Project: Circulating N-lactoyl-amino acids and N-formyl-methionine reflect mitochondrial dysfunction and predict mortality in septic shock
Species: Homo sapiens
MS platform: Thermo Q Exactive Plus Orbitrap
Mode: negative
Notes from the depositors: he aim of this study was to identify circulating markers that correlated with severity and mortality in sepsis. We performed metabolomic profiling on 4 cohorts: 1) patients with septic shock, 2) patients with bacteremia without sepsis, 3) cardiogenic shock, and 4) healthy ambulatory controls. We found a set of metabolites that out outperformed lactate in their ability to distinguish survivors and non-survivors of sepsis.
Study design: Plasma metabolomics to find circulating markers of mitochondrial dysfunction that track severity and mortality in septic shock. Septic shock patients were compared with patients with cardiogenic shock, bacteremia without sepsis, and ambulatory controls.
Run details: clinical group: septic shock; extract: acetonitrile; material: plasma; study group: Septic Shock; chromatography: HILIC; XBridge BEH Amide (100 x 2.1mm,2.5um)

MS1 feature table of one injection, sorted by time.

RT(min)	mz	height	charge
2.30	261.631	3.0e5	-
2.30	319.005	2.0e5	-
2.30	321.003	2.0e5	-
2.30	316.019	7.6e4	-
2.30	313.062	4.2e4	-
2.30	111.045	3.9e4	-
2.32	367.140	1.4e5	-
2.32	252.608	7.1e4	-
2.32	131.121	4.9e4	-
2.32	539.132	4.3e4	-
2.32	139.051	3.4e4	-
2.32	556.325	3.3e4	-
2.34	331.130	4.1e5	-
2.34	554.347	3.7e5	1
2.34	239.079	3.2e5	1
2.34	542.105	1.6e5	1
2.34	370.135	1.4e5	-
2.34	524.280	1.3e5	1
2.34	194.997	1.1e5	-
2.34	439.234	9.3e4	-
2.34	418.228	9.2e4	-
2.34	268.127	8.8e4	-
2.34	467.156	5.9e4	-
2.34	532.236	3.3e4	-
2.34	261.125	3.3e4	-
2.34	373.097	3.2e4	-
2.36	174.056	5.2e5	-
2.36	130.066	3.8e5	-
2.36	275.056	3.5e5	1
2.36	194.046	2.4e5	-
2.36	129.019	1.9e5	-
2.36	106.041	1.8e5	-
2.36	309.208	1.3e5	-
2.36	245.176	1.0e5	-
2.36	478.295	1.0e5	1
2.36	345.155	9.5e4	-
2.36	377.161	9.1e4	-
2.36	500.279	8.6e4	-
2.36	125.047	8.2e4	-
2.36	537.331	6.8e4	-
2.36	343.140	5.5e4	-
2.36	183.027	5.0e4	-
2.36	394.126	4.2e4	-
2.36	171.020	3.2e4	-
2.36	355.140	3.2e4	-
2.36	116.973	3.1e4	-
2.36	136.052	3.1e4	-
2.36	416.023	3.0e4	-
2.36	274.185	3.0e4	-
2.38	302.074	8.3e4	-
2.38	226.049	4.4e4	-
2.38	267.091	4.1e4	-
2.38	213.075	3.2e4	-
2.40	241.076	8.9e4	-
2.42	83.025	8.3e5	1
2.42	181.054	1.3e5	-
2.42	175.059	5.6e4	-
2.42	194.906	5.1e4	-
2.42	367.107	3.6e4	-
2.42	163.044	3.0e4	-
2.44	85.066	2.0e5	-
2.44	110.036	4.8e4	-
2.44	146.966	4.4e4	-
2.44	127.015	3.3e4	-
2.44	382.136	3.1e4	-
2.46	169.124	2.2e5	-
2.46	249.063	6.3e4	-
2.46	534.252	3.1e4	-
2.49	476.279	1.2e5	-
2.49	272.169	8.4e4	-
2.49	135.895	5.0e4	-
2.49	280.131	4.5e4	-
2.49	374.255	3.3e4	-
2.51	263.044	1.2e5	-
2.51	493.225	6.1e4	-
2.53	113.025	3.6e5	-
2.53	213.071	2.9e5	-
2.53	96.970	1.9e5	-
2.53	405.120	1.3e5	-
2.53	227.068	1.1e5	-
2.53	176.984	1.1e5	-
2.53	122.976	9.3e4	-
2.53	98.967	7.0e4	-
2.53	439.198	6.6e4	-
2.53	95.981	5.8e4	-
2.55	192.067	6.6e5	-
2.55	172.958	5.8e5	-
2.55	319.140	5.3e5	1
2.55	178.018	4.9e5	-
2.55	512.270	3.9e5	1
2.55	447.239	2.9e5	1
2.55	175.985	2.7e5	-
2.55	175.098	2.7e5	-
2.55	203.129	2.7e5	-
2.55	503.323	2.5e5	-
2.55	145.051	2.2e5	-
2.55	229.145	2.2e5	-
2.55	260.623	1.7e5	-
2.55	76.970	1.7e5	-
2.55	99.007	1.5e5	-
2.55	243.160	1.2e5	-
2.55	108.022	1.2e5	-
2.55	389.182	1.2e5	-
2.55	350.175	1.1e5	2
2.55	452.279	8.6e4	-
2.55	433.281	8.2e4	-
2.55	154.947	8.0e4	-
2.55	114.056	7.4e4	-
2.55	127.999	7.4e4	-
2.55	207.060	7.2e4	-
2.55	315.109	6.8e4	-
2.55	231.052	6.6e4	-
2.55	307.191	6.0e4	-
2.55	173.958	5.6e4	-
2.55	465.322	5.3e4	-
2.55	187.098	4.7e4	-
2.55	141.056	4.3e4	-
2.57	510.253	7.2e5	1
2.57	206.082	6.4e5	-
2.57	469.172	6.0e5	1
2.57	213.086	5.6e5	2
2.57	469.227	5.3e5	1
2.57	389.092	4.7e5	1
2.57	326.147	4.7e5	2
2.57	263.078	4.2e5	2
2.57	253.615	3.9e5	2
2.57	269.123	3.7e5	2
2.57	233.039	3.7e5	-
2.57	119.017	3.5e5	-
2.57	246.076	3.1e5	2
2.57	209.046	2.7e5	-
2.57	625.360	2.7e5	1
2.57	233.057	2.5e5	-
2.57	427.180	2.4e5	-
2.57	349.150	2.3e5	2
2.57	256.116	2.2e5	-
2.57	295.112	2.1e5	-
2.57	286.604	2.1e5	2
2.57	175.025	1.9e5	-
2.57	265.145	1.9e5	-
2.57	201.113	1.7e5	-
2.57	280.116	1.7e5	-
2.57	240.057	1.5e5	-
2.57	227.129	1.3e5	-
2.57	351.147	1.3e5	-
2.57	275.104	1.2e5	-
2.57	229.081	1.2e5	-
2.57	461.186	1.1e5	-
2.57	196.995	1.1e5	-
2.57	88.004	1.0e5	-
2.57	270.131	1.0e5	-
2.57	656.320	1.0e5	-
2.57	290.104	9.9e4	-
2.57	351.166	9.3e4	-
2.57	103.015	9.2e4	-
2.57	349.078	9.0e4	-
2.57	305.175	8.9e4	-
2.57	348.103	8.8e4	-
2.57	329.662	8.5e4	-
2.57	333.137	8.0e4	-
2.57	357.183	7.9e4	-
2.57	616.202	7.8e4	-
2.57	291.136	7.5e4	-
2.57	208.062	7.3e4	-
2.57	405.058	7.1e4	-
2.57	106.059	6.8e4	-
2.57	614.264	6.5e4	-
2.57	136.017	6.3e4	-
2.57	79.957	5.9e4	-
2.57	522.253	5.9e4	-
2.57	616.280	5.6e4	-
2.57	134.028	5.5e4	-
2.57	169.087	5.5e4	-
2.57	73.039	5.5e4	-
2.57	227.093	5.4e4	-
2.57	200.987	5.4e4	-
2.57	72.157	5.1e4	-
2.57	187.055	5.0e4	-
2.57	473.276	4.4e4	-
2.57	295.191	4.1e4	-
2.59	343.149	8.6e5	2
2.59	214.094	6.1e5	2
2.59	232.060	5.9e5	2
2.59	296.617	5.6e5	2
2.59	305.161	5.0e5	1
2.59	267.075	4.7e5	1
2.59	327.097	3.9e5	1
2.59	562.303	3.1e5	1
2.59	189.113	2.8e5	-
2.59	238.078	2.7e5	-
2.59	429.196	2.7e5	1
2.59	232.029	2.4e5	-
2.59	350.157	2.3e5	2
2.59	221.084	2.2e5	-
2.59	593.370	2.2e5	-
2.59	352.155	2.2e5	2
2.59	343.166	1.8e5	2
2.59	497.276	1.8e5	1
2.59	263.131	1.6e5	-
2.59	689.322	1.4e5	1
